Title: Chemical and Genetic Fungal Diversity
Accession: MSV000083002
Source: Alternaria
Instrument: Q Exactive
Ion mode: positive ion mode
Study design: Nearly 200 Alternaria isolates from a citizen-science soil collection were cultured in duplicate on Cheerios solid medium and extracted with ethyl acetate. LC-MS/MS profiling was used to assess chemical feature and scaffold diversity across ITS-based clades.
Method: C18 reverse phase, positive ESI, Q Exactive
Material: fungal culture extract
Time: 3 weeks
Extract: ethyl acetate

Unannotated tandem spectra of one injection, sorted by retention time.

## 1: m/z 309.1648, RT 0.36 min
<peaks>
> 127.0728 | 149
> 136.0620 | 999
> 139.0728 | 639
> 151.0728 | 390
> 171.0990 | 125
> 183.0991 | 162
> 268.1043 | 176
</peaks>

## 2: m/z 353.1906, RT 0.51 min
<peaks>
> 139.0728 | 999
> 151.0728 | 906
> 153.0886 | 69
> 163.0728 | 31
> 171.0990 | 203
> 183.0991 | 481
> 195.0991 | 33
> 228.9794 | 42
> 289.0006 | 78
> 289.1378 | 46
> 321.1637 | 32
</peaks>

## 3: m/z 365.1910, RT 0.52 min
<peaks>
> 139.0726 | 31
> 151.0728 | 999
> 153.0885 | 104
> 165.0883 | 127
> 183.0991 | 596
> 195.0991 | 262
> 227.1251 | 147
> 296.0076 | 55
> 329.2116 | 38
</peaks>

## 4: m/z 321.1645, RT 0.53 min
<peaks>
> 139.0728 | 378
> 151.0728 | 999
> 153.0883 | 54
> 183.0991 | 641
> 257.0447 | 66
> 275.0554 | 42
> 321.1690 | 51
</peaks>

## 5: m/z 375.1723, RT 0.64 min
<peaks>
> 95.0857 | 36
> 161.0545 | 166
> 165.0546 | 48
> 193.0814 | 63
> 205.0810 | 999
> 206.0841 | 43
> 237.1069 | 82
> 249.1075 | 210
> 335.1659 | 41
> 375.1725 | 80
</peaks>

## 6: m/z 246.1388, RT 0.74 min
<peaks>
> 139.0727 | 33
> 151.0728 | 473
> 163.0728 | 182
> 165.0884 | 999
> 166.0930 | 89
> 181.0833 | 169
> 183.0994 | 47
> 195.0990 | 679
> 196.1026 | 103
> 213.1096 | 68
> 227.1252 | 178
> 228.1287 | 31
</peaks>

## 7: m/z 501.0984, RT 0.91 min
<peaks>
> 62.9820 | 103
> 211.0343 | 58
> 255.0241 | 115
> 273.0348 | 999
> 274.0381 | 54
</peaks>

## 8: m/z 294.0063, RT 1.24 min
<peaks>
> 136.0620 | 168
> 139.0726 | 63
> 201.0910 | 62
> 211.0749 | 39
> 213.0914 | 49
> 229.0862 | 192
> 230.0894 | 45
> 239.0703 | 44
> 252.9794 | 89
> 257.0810 | 853
> 258.0845 | 211
> 270.9902 | 999
> 271.9923 | 57
> 275.0916 | 290
> 276.0953 | 76
> 288.0530 | 44
> 289.0006 | 100
> 294.0064 | 54
</peaks>

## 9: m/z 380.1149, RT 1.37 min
<peaks>
> 81.0700 | 117
> 123.0436 | 85
> 142.0179 | 108
> 149.0579 | 61
> 151.0726 | 84
> 160.0277 | 404
> 178.0405 | 84
> 183.1020 | 126
> 190.0857 | 65
> 198.1129 | 207
> 202.9608 | 59
> 255.0177 | 115
> 257.0237 | 110
> 273.0269 | 64
> 287.0353 | 917
> 299.0345 | 999
> 317.0440 | 135
> 338.1668 | 88
</peaks>

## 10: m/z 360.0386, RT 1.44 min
<peaks>
> 57.0702 | 26
> 71.0856 | 37
> 116.1072 | 59
> 123.1170 | 31
> 177.0887 | 62
> 207.0985 | 27
> 216.1239 | 51
> 257.0891 | 59
> 272.0807 | 24
> 319.1512 | 24
> 337.0689 | 26
> 360.0384 | 999
</peaks>

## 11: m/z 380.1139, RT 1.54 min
<peaks>
> 69.0701 | 60
> 81.0700 | 35
> 118.0655 | 33
> 190.0860 | 69
> 198.1129 | 76
> 245.0246 | 35
> 257.0244 | 114
> 287.0351 | 790
> 288.0376 | 33
> 299.0349 | 999
> 300.0383 | 93
> 317.0453 | 277
> 335.0548 | 123
</peaks>

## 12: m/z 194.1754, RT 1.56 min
<peaks>
> 69.0448 | 36
> 89.0597 | 43
> 110.0600 | 43
> 135.0441 | 314
> 149.0599 | 39
> 149.1074 | 39
> 165.0884 | 999
> 177.0541 | 60
> 177.1028 | 48
</peaks>

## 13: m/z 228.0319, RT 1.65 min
<peaks>
> 81.0700 | 38
> 86.0963 | 43
> 95.0856 | 44
> 109.1012 | 51
> 111.0634 | 44
> 151.0728 | 875
> 152.0757 | 57
> 163.9404 | 76
> 165.0885 | 999
> 166.0930 | 91
> 173.0430 | 53
> 181.9507 | 67
> 191.0539 | 39
> 193.0862 | 65
> 195.0991 | 253
> 197.1148 | 47
> 205.0161 | 53
> 211.0954 | 41
</peaks>

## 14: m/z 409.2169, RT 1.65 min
<peaks>
> 69.0699 | 31
> 147.1169 | 44
> 151.0728 | 999
> 165.0886 | 364
> 183.0989 | 117
> 195.0989 | 597
> 196.1021 | 30
> 197.1148 | 34
> 227.1251 | 458
> 255.0175 | 307
> 256.0215 | 41
> 270.9901 | 204
> 273.0283 | 151
> 341.0422 | 30
</peaks>

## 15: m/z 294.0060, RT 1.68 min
<peaks>
> 125.0235 | 61
> 229.0865 | 69
> 252.9785 | 42
> 257.0810 | 259
> 258.0844 | 71
> 270.9902 | 999
> 271.9930 | 60
> 275.0916 | 88
> 289.0007 | 93
> 294.0064 | 57
</peaks>

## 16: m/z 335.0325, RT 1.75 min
<peaks>
> 125.0234 | 38
> 252.9786 | 47
> 270.0426 | 90
> 270.9902 | 999
> 271.9929 | 66
> 287.0352 | 61
> 288.0535 | 102
> 289.0008 | 90
> 293.0582 | 122
> 294.0064 | 129
> 299.0349 | 64
</peaks>

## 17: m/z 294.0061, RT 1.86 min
<peaks>
> 125.0234 | 75
> 229.0862 | 33
> 252.9783 | 45
> 257.0808 | 142
> 258.0842 | 36
> 270.9901 | 999
> 271.9929 | 62
> 275.0916 | 47
> 289.0005 | 96
> 294.0060 | 55
</peaks>

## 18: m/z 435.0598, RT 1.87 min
<peaks>
> 237.0064 | 97
> 255.0177 | 999
> 256.0211 | 69
> 273.0284 | 417
> 278.0335 | 38
> 435.0595 | 307
</peaks>

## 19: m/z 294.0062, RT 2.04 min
<peaks>
> 125.0234 | 72
> 127.0728 | 64
> 229.0864 | 49
> 252.9789 | 41
> 257.0810 | 220
> 258.0844 | 61
> 270.9902 | 999
> 271.9930 | 62
> 275.0917 | 72
> 289.0006 | 103
> 294.0061 | 56
</peaks>

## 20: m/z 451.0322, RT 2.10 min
<peaks>
> 125.0236 | 66
> 153.0539 | 35
> 181.0496 | 115
> 252.9788 | 45
> 255.0186 | 102
> 270.9903 | 999
> 271.9920 | 110
> 273.0285 | 43
> 288.9998 | 91
> 303.0679 | 43
> 339.0886 | 64
> 407.0423 | 66
> 451.0317 | 210
</peaks>

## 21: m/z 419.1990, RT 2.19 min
<peaks>
> 161.0549 | 75
> 193.0811 | 39
> 205.0810 | 456
> 221.0423 | 108
> 237.1072 | 126
> 249.1073 | 999
> 250.1100 | 61
> 419.2002 | 155
</peaks>

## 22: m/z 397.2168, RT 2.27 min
<peaks>
> 95.0859 | 35
> 139.0727 | 148
> 141.0887 | 55
> 151.0730 | 297
> 153.0884 | 222
> 163.0724 | 43
> 165.0885 | 373
> 181.0833 | 102
> 183.0994 | 251
> 195.0991 | 558
> 227.1255 | 200
> 333.1654 | 127
> 357.1310 | 999
</peaks>

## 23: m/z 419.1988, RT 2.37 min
<peaks>
> 161.0547 | 62
> 193.0813 | 38
> 205.0811 | 480
> 237.1072 | 138
> 249.1073 | 999
> 250.1101 | 60
> 419.1999 | 190
</peaks>

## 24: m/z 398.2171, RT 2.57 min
<peaks>
> 139.0726 | 35
> 151.0728 | 65
> 153.0184 | 57
> 153.0886 | 39
> 165.0886 | 87
> 183.0992 | 45
> 195.0659 | 46
> 195.0990 | 141
> 217.0471 | 53
> 227.1255 | 45
> 317.1384 | 118
> 335.1493 | 245
> 353.1596 | 509
> 354.1622 | 56
> 357.1309 | 999
> 358.1344 | 143
</peaks>

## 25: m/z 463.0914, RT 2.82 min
<peaks>
> 249.1070 | 51
> 251.0218 | 102
> 252.0607 | 30
> 257.0399 | 31
> 269.0333 | 999
> 270.0368 | 67
> 287.0438 | 382
> 292.0493 | 73
> 463.0910 | 414
</peaks>

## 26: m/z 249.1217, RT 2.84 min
<peaks>
> 107.0104 | 195
> 120.0809 | 141
> 124.0734 | 434
> 125.0211 | 48
> 162.0913 | 62
> 166.0863 | 94
> 208.0946 | 999
> 209.0983 | 48
</peaks>

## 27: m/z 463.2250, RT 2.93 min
<peaks>
> 205.0811 | 267
> 237.1073 | 123
> 249.1072 | 999
> 250.1103 | 60
> 269.0340 | 34
> 293.1334 | 39
> 463.2255 | 421
</peaks>

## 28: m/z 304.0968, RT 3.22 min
<peaks>
> 113.0597 | 86
> 222.0427 | 33
> 240.0541 | 154
> 258.0650 | 999
> 259.0686 | 56
> 260.0902 | 40
> 276.0755 | 249
> 281.0810 | 94
</peaks>

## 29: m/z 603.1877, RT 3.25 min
<peaks>
> 345.0168 | 35
> 360.0403 | 33
> 377.0424 | 38
> 378.0506 | 547
> 379.0536 | 58
> 420.0978 | 999
> 421.1007 | 129
</peaks>

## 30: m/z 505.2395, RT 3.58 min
<peaks>
> 84.0808 | 114
> 139.0741 | 55
> 151.0728 | 63
> 153.0884 | 56
> 156.1019 | 41
> 168.1019 | 236
> 184.0970 | 464
> 185.1004 | 73
> 196.0972 | 38
> 267.1705 | 835
> 268.1736 | 72
> 273.0760 | 108
> 295.1653 | 999
> 296.1683 | 99
> 304.0536 | 46
> 313.1759 | 88
> 323.1601 | 203
> 341.1707 | 96
</peaks>

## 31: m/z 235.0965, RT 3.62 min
<peaks>
> 67.0544 | 79
> 148.0884 | 147
> 153.0182 | 124
> 159.0805 | 153
> 161.0962 | 124
> 164.0468 | 81
> 173.0598 | 74
> 175.0754 | 146
> 177.0910 | 145
> 187.0755 | 99
> 188.0827 | 101
> 189.0910 | 198
> 191.0703 | 302
> 206.0917 | 78
> 217.0858 | 438
> 219.0651 | 199
> 233.0808 | 320
> 235.0944 | 999
</peaks>

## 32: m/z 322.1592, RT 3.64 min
<peaks>
> 79.0528 | 164
> 95.0475 | 331
> 107.0838 | 210
> 133.0994 | 190
> 153.0182 | 260
> 154.0217 | 273
> 155.0211 | 304
> 155.0329 | 137
> 156.0372 | 181
> 157.0387 | 198
> 165.0547 | 171
> 191.0705 | 175
> 208.0688 | 232
> 209.0706 | 365
> 285.1480 | 290
> 303.1530 | 999
> 304.1602 | 211
> 322.1626 | 272
</peaks>

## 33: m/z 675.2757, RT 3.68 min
<peaks>
> 341.1357 | 999
> 342.1392 | 101
> 357.1335 | 138
</peaks>

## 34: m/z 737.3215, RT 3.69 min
<peaks>
> 362.1048 | 106
> 363.1123 | 38
> 378.0507 | 89
> 419.1753 | 999
> 420.0972 | 233
> 420.1782 | 134
</peaks>

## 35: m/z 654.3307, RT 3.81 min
<peaks>
> 95.0492 | 36
> 107.0857 | 43
> 153.0184 | 39
> 155.0340 | 34
> 259.1331 | 52
> 301.1436 | 134
> 319.1540 | 999
> 320.1574 | 142
> 335.1485 | 94
> 336.1515 | 51
> 337.1048 | 58
> 341.1359 | 91
</peaks>

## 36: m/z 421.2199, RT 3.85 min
<peaks>
> 60.0559 | 24
> 103.0616 | 193
> 147.1171 | 19
> 149.0961 | 19
> 198.1127 | 35
> 206.1178 | 88
> 207.1378 | 21
> 224.1283 | 64
> 259.1666 | 21
> 290.1390 | 87
> 319.1547 | 51
> 363.1092 | 33
> 364.1157 | 35
> 385.1617 | 29
> 402.1973 | 25
> 403.2122 | 443
> 404.2153 | 72
> 421.2231 | 999
</peaks>

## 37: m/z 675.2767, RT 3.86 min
<peaks>
> 341.1358 | 999
> 342.1392 | 114
> 357.1334 | 134
</peaks>

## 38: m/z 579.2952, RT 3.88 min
<peaks>
> 79.0543 | 35
> 107.0856 | 49
> 153.0182 | 35
> 181.0496 | 31
> 261.1487 | 503
> 262.1521 | 43
> 273.0759 | 53
> 301.1435 | 113
> 319.1539 | 999
> 320.1573 | 94
> 543.1282 | 48
</peaks>

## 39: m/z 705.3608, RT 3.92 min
<peaks>
> 247.1669 | 263
> 341.1356 | 444
> 342.1390 | 48
> 387.2140 | 999
> 388.1384 | 46
> 388.2173 | 127
</peaks>

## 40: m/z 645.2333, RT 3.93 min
<peaks>
> 336.0037 | 147
> 345.0165 | 62
> 374.0557 | 42
> 392.0663 | 926
> 393.0692 | 85
> 448.1288 | 999
> 449.1320 | 126
</peaks>

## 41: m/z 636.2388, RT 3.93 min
<peaks>
> 124.0393 | 42
> 138.0912 | 20
> 180.1018 | 53
> 278.0500 | 138
> 401.0815 | 20
> 439.1339 | 149
> 440.1369 | 27
> 442.0845 | 66
> 456.1501 | 52
> 457.1447 | 646
> 458.1469 | 87
> 472.1312 | 23
> 636.2388 | 999
</peaks>

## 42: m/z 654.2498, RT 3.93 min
<peaks>
> 278.0502 | 159
> 319.1534 | 34
> 335.1486 | 31
> 439.1344 | 80
> 456.1496 | 65
> 457.1449 | 999
> 458.1471 | 163
> 636.2391 | 71
</peaks>

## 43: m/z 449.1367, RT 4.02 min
<peaks>
> 180.1019 | 86
> 270.0425 | 62
> 288.0529 | 53
> 336.0040 | 219
> 336.0527 | 113
> 337.0070 | 58
> 345.0167 | 90
> 350.0556 | 51
> 374.0560 | 63
> 389.1164 | 66
> 392.0665 | 837
> 393.0694 | 278
> 407.1263 | 84
> 413.1128 | 53
> 417.1914 | 48
> 431.1237 | 222
> 431.2145 | 55
> 449.1357 | 999
</peaks>

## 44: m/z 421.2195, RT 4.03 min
<peaks>
> 224.1281 | 30
> 319.1878 | 44
> 363.1092 | 18
> 364.1153 | 26
> 385.1571 | 16
> 403.1739 | 42
> 403.2124 | 383
> 404.2155 | 69
> 421.2226 | 999
</peaks>

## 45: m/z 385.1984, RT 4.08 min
<peaks>
> 86.0952 | 51
> 116.0706 | 25
> 163.0368 | 16
> 227.1412 | 20
> 245.1513 | 506
> 246.1548 | 49
> 343.1496 | 90
> 344.1541 | 40
> 385.2016 | 999
</peaks>

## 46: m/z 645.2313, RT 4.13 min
<peaks>
> 336.0038 | 155
> 345.0162 | 54
> 374.0563 | 41
> 392.0664 | 923
> 393.0689 | 88
> 448.1289 | 999
> 449.1320 | 131
</peaks>

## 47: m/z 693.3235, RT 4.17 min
<peaks>
> 111.0441 | 110
> 293.1748 | 59
> 315.1567 | 902
> 316.1600 | 131
> 341.1358 | 507
> 342.1392 | 58
> 375.1777 | 999
> 376.1811 | 161
</peaks>

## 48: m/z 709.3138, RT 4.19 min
<peaks>
> 111.0441 | 119
> 293.1748 | 70
> 315.1567 | 879
> 316.1599 | 114
> 354.1676 | 32
> 357.1306 | 427
> 358.1342 | 46
> 375.1777 | 999
> 376.1810 | 159
> 392.0666 | 35
> 419.1739 | 41
> 448.1295 | 37
> 466.1444 | 82
> 494.1398 | 71
> 512.1497 | 210
> 513.1527 | 36
</peaks>

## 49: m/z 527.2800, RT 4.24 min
<peaks>
> 191.0705 | 14
> 191.1189 | 18
> 208.0945 | 17
> 209.1286 | 129
> 319.1537 | 25
> 341.1358 | 454
> 342.1393 | 158
> 343.1437 | 16
> 395.1961 | 34
> 396.1794 | 21
> 481.1594 | 32
> 509.0776 | 17
> 509.2703 | 26
> 527.2787 | 999
</peaks>

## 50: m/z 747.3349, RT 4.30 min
<peaks>
> 95.0492 | 289
> 191.0704 | 82
> 191.1067 | 75
> 235.0965 | 75
> 303.1591 | 582
> 304.1625 | 63
> 385.1620 | 999
> 386.1655 | 122
</peaks>

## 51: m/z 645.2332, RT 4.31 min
<peaks>
> 336.0041 | 155
> 345.0168 | 58
> 374.0564 | 38
> 392.0667 | 947
> 393.0694 | 95
> 448.1292 | 999
> 449.1321 | 125
</peaks>

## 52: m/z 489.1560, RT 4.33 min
<peaks>
> 278.9824 | 35
> 334.9958 | 36
> 336.0039 | 198
> 345.0166 | 95
> 350.0558 | 38
> 374.0560 | 56
> 391.0578 | 44
> 392.0664 | 999
> 393.0693 | 123
> 448.1289 | 798
> 449.1320 | 132
</peaks>

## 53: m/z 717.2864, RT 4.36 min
<peaks>
> 95.0492 | 45
> 285.1485 | 48
> 303.1590 | 177
> 311.1253 | 103
> 355.1149 | 999
> 356.1183 | 107
> 385.1616 | 311
> 386.1647 | 39
</peaks>

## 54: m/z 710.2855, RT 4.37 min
<peaks>
> 336.0039 | 124
> 345.0166 | 52
> 374.0558 | 35
> 392.0664 | 902
> 393.0691 | 107
> 448.1289 | 999
> 449.1321 | 150
</peaks>

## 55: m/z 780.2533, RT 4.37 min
<peaks>
> 204.0782 | 33
> 303.1589 | 53
> 336.0040 | 117
> 345.0166 | 46
> 374.0558 | 39
> 385.1621 | 49
> 392.0666 | 908
> 393.0692 | 126
> 419.1685 | 94
> 448.1292 | 999
> 449.1320 | 166
> 538.1530 | 40
> 539.1603 | 120
> 583.1503 | 243
> 584.1530 | 56
</peaks>

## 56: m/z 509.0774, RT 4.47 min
<peaks>
> 138.0187 | 38
> 177.9992 | 35
> 233.0918 | 30
> 275.1030 | 26
> 330.9895 | 30
> 331.9976 | 31
> 347.9927 | 94
> 348.9998 | 31
> 383.0093 | 43
> 396.9982 | 68
> 414.0030 | 29
> 452.0062 | 39
> 453.0142 | 632
> 454.0172 | 75
> 463.1354 | 52
> 491.1309 | 56
> 491.2188 | 42
> 509.0767 | 999
</peaks>

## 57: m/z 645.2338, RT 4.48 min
<peaks>
> 336.0039 | 148
> 345.0166 | 61
> 374.0557 | 40
> 392.0665 | 920
> 393.0692 | 97
> 448.1291 | 999
> 449.1323 | 138
</peaks>

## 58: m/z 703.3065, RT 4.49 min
<peaks>
> 247.1677 | 32
> 285.1483 | 79
> 303.1591 | 288
> 304.1619 | 30
> 341.1359 | 999
> 342.1395 | 107
> 343.1519 | 46
> 355.1158 | 46
> 357.1310 | 152
> 369.0954 | 54
> 370.1634 | 64
> 385.1612 | 493
> 386.1644 | 67
> 387.2139 | 84
> 448.1295 | 38
> 507.0814 | 71
</peaks>

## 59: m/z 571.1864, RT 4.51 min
<peaks>
> 307.0136 | 561
> 310.0651 | 102
> 335.0085 | 313
> 356.0703 | 361
> 357.0738 | 49
> 363.0762 | 144
> 374.0809 | 391
> 375.0839 | 65
> 387.1485 | 50
> 391.0711 | 999
> 392.0762 | 205
> 409.0817 | 79
> 413.1281 | 59
> 431.1389 | 516
> 432.0962 | 54
> 432.1434 | 74
> 535.1660 | 45
> 571.1860 | 783
</peaks>

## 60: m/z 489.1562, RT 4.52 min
<peaks>
> 278.9824 | 32
> 334.9956 | 32
> 336.0038 | 200
> 345.0165 | 94
> 350.0556 | 36
> 374.0558 | 56
> 391.0579 | 33
> 392.0663 | 999
> 393.0692 | 126
> 448.1289 | 762
> 449.1320 | 121
</peaks>

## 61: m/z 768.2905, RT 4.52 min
<peaks>
> 307.0138 | 200
> 335.0085 | 128
> 336.0043 | 73
> 355.1153 | 107
> 356.0707 | 221
> 363.0757 | 74
> 374.0822 | 225
> 391.0712 | 566
> 392.0681 | 500
> 393.0685 | 117
> 431.1392 | 299
> 437.2160 | 489
> 438.2195 | 107
> 448.1292 | 435
> 449.1320 | 168
> 553.1787 | 58
> 571.1865 | 999
> 572.1890 | 199
</peaks>

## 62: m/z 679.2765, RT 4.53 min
<peaks>
> 237.0799 | 244
> 255.0905 | 141
> 343.1516 | 55
> 344.1553 | 36
> 357.1301 | 33
> 358.1336 | 37
> 359.1147 | 369
> 360.1178 | 36
> 377.1271 | 999
> 378.1305 | 107
> 395.1378 | 53
> 400.1430 | 190
> 499.1635 | 37
> 539.2327 | 36
> 679.2775 | 691
</peaks>

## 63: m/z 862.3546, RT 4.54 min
<peaks>
> 336.0036 | 141
> 345.0163 | 57
> 374.0556 | 44
> 392.0661 | 963
> 393.0688 | 105
> 448.1286 | 999
> 449.1316 | 131
</peaks>

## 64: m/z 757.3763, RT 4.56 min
<peaks>
> 203.1043 | 47
> 343.1514 | 195
> 401.1952 | 40
> 437.2158 | 999
> 438.2188 | 207
</peaks>

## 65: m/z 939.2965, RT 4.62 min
<peaks>
> 392.0666 | 45
> 448.1289 | 46
> 468.0014 | 33
> 469.0090 | 350
> 470.0121 | 39
> 523.0769 | 56
> 525.0719 | 999
> 526.0748 | 146
</peaks>

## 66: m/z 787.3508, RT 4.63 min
<peaks>
> 327.1202 | 70
> 371.1099 | 969
> 372.1134 | 288
> 373.1158 | 55
> 437.2154 | 34
> 438.2188 | 49
> 439.2314 | 999
> 440.2343 | 149
</peaks>

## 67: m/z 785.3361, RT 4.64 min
<peaks>
> 327.1201 | 65
> 371.1099 | 999
> 372.1133 | 126
> 437.2158 | 187
> 438.2187 | 33
</peaks>

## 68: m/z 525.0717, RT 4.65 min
<peaks>
> 208.0970 | 36
> 346.9846 | 47
> 347.9919 | 32
> 363.9875 | 131
> 364.9941 | 49
> 399.0040 | 39
> 404.0190 | 24
> 412.9940 | 71
> 425.9905 | 28
> 426.9977 | 25
> 429.9983 | 36
> 441.0145 | 23
> 468.0011 | 53
> 469.0090 | 613
> 470.0122 | 85
> 525.0721 | 999
</peaks>

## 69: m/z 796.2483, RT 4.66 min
<peaks>
> 212.0450 | 69
> 214.0418 | 114
> 379.1399 | 79
> 381.1366 | 158
> 391.0709 | 65
> 392.0668 | 331
> 393.0698 | 76
> 437.2157 | 799
> 438.2189 | 183
> 439.2310 | 999
> 440.2343 | 273
> 448.1290 | 256
> 449.1319 | 70
> 511.1651 | 67
> 555.1546 | 136
> 598.2435 | 72
> 599.1454 | 324
> 600.1467 | 63
</peaks>

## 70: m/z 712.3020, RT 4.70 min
<peaks>
> 336.0039 | 129
> 345.0166 | 48
> 374.0561 | 38
> 392.0665 | 898
> 393.0692 | 104
> 448.1290 | 999
> 449.1320 | 142
</peaks>

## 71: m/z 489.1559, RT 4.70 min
<peaks>
> 278.9824 | 35
> 334.9956 | 34
> 336.0038 | 209
> 345.0164 | 97
> 350.0556 | 41
> 374.0558 | 59
> 391.0579 | 31
> 392.0663 | 999
> 393.0692 | 117
> 448.1288 | 780
> 449.1319 | 121
</peaks>

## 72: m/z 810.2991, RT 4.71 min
<peaks>
> 336.0040 | 59
> 392.0667 | 419
> 393.0698 | 54
> 448.1291 | 412
> 449.1318 | 69
> 524.1727 | 36
> 552.1688 | 118
> 553.1761 | 374
> 554.1786 | 74
> 612.1935 | 58
> 613.1959 | 999
> 614.1992 | 229
</peaks>

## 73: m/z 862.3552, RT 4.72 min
<peaks>
> 336.0039 | 109
> 345.0165 | 42
> 374.0559 | 33
> 390.0713 | 45
> 392.0664 | 836
> 393.0692 | 100
> 446.1335 | 53
> 448.1289 | 999
> 449.1317 | 150
</peaks>

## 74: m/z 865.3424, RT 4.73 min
<peaks>
> 336.0038 | 131
> 345.0165 | 49
> 374.0561 | 37
> 392.0664 | 889
> 393.0692 | 145
> 448.1289 | 999
> 449.1319 | 195
> 450.1336 | 34
> 668.2404 | 38
</peaks>
